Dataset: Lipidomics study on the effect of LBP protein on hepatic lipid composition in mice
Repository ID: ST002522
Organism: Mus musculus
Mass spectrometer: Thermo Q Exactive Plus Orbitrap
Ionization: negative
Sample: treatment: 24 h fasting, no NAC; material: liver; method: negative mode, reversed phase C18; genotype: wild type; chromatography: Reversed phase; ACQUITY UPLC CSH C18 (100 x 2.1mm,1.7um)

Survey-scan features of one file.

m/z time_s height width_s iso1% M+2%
685.4825 515 9.0e5 11 42 -
554.4788 515 6.5e5 7 - -
206.8971 517 1.1e6 10 - -
221.6452 518 9.9e5 7 - -
301.2180 518 7.8e5 11 - -
1636.1444 520 6.2e5 6 - -
899.5664 522 1.0e6 4 - -
762.1341 522 7.1e5 8 64 -
746.5139 523 8.7e5 6 - -
231.9313 524 1.0e6 14 - -
1634.1374 524 8.7e5 7 98 -
213.1442 524 8.6e5 6 - -
865.5780 524 7.7e5 3 - -
213.3952 524 4.7e5 4 - -
213.1502 524 4.6e5 6 - -
877.5804 525 7.4e5 8 - -
1611.1412 526 8.7e5 10 - -
834.5691 526 5.3e5 10 - -
802.1516 531 7.9e5 10 - -
802.9893 531 5.1e5 9 - -
1568.0903 531 2.9e5 6 - -
1174.7666 535 9.7e5 5 - -
301.2270 535 9.2e5 14 - -
1612.1464 535 7.9e5 6 - -
768.5572 535 7.0e5 6 - -
207.3950 535 5.6e5 6 - -
752.5249 536 4.8e5 11 - -
1502.0213 538 5.2e5 7 - -
301.2164 538 3.8e5 8 - -
1528.0361 539 5.2e5 9 73 -
838.4327 539 4.9e5 7 - -
777.5264 541 7.2e5 5 - -
862.5973 543 1.1e6 7 52 -
799.5487 543 4.0e5 5 - -
1572.0994 544 8.9e5 5 82 57
864.4486 544 5.8e5 7 - -
301.2222 545 1.1e6 8 - -
213.3954 545 1.7e5 8 - -
207.1441 547 1.1e6 5 - -
786.5292 547 9.7e5 26 - -
1612.1514 547 7.0e5 5 - -
207.3950 547 4.9e5 8 - -
207.1502 547 4.5e5 8 - -
207.4007 547 2.2e5 13 - -
283.2641 547 1.8e5 17 - -
768.5580 548 8.7e5 5 - -
1454.0208 548 5.5e5 5 70 -
728.5249 548 3.8e5 12 - -
215.1285 548 1.5e5 36 - -
1481.0401 550 1.1e6 8 - -
1462.0263 550 1.1e6 5 - -
814.4330 550 7.0e5 5 - -
1472.0700 550 5.6e5 7 81 46
279.2329 550 3.9e5 60 - -
600.5226 551 5.9e5 5 - -
1510.0828 551 3.6e5 5 89 -
1492.0405 551 3.3e5 8 - -
1452.8581 551 2.7e5 5 96 -
837.5861 551 2.3e5 8 - -
574.5325 552 5.3e5 5 - -
565.5106 552 4.6e5 5 - -
1426.8435 552 4.4e5 7 81 -
643.5267 552 3.1e5 5 - -
844.5110 552 3.0e5 7 - -
592.5296 552 2.8e5 5 - -
210.1444 552 1.8e5 5 - -
1456.0376 553 7.8e5 9 83 53
558.4661 553 7.0e5 5 32 20
585.4862 553 6.6e5 4 - -
855.5586 553 5.4e5 5 - -
636.4829 553 5.3e5 5 - -
1518.0552 553 3.2e5 8 - -
1489.0471 553 2.0e5 5 - -
866.5924 555 1.1e6 6 56 26
1482.0528 555 1.1e6 6 99 38
840.4530 555 4.6e5 9 56 -
741.6054 555 3.5e5 5 - -
1507.0580 555 3.4e5 8 39 -
741.4486 555 3.3e5 5 - -
1536.1021 555 3.2e5 8 - -
227.1285 555 1.3e5 13 - -
1488.0414 555 1.3e5 8 - -
1547.0915 555 1.0e5 9 - -
225.1128 555 9.5e4 20 - -
884.5670 556 5.6e5 14 - -
269.2121 556 2.7e5 44 - -
540.3308 556 1.1e5 12 - -
851.6275 557 3.9e5 6 54 -
201.1128 557 1.3e5 5 - -
362.8754 559 1.9e5 30 - -
390.8703 559 1.9e5 9 - -
588.4774 560 9.1e5 5 - -
265.1478 560 6.4e5 8 - -
1478.8736 560 5.4e5 5 93 31
813.5441 560 4.8e5 32 - -
880.5674 560 4.5e5 6 51 -
894.5503 560 3.4e5 17 49 -
875.5667 560 2.6e5 7 - -
786.5671 560 2.6e5 6 - -
825.5639 560 2.5e5 8 - -
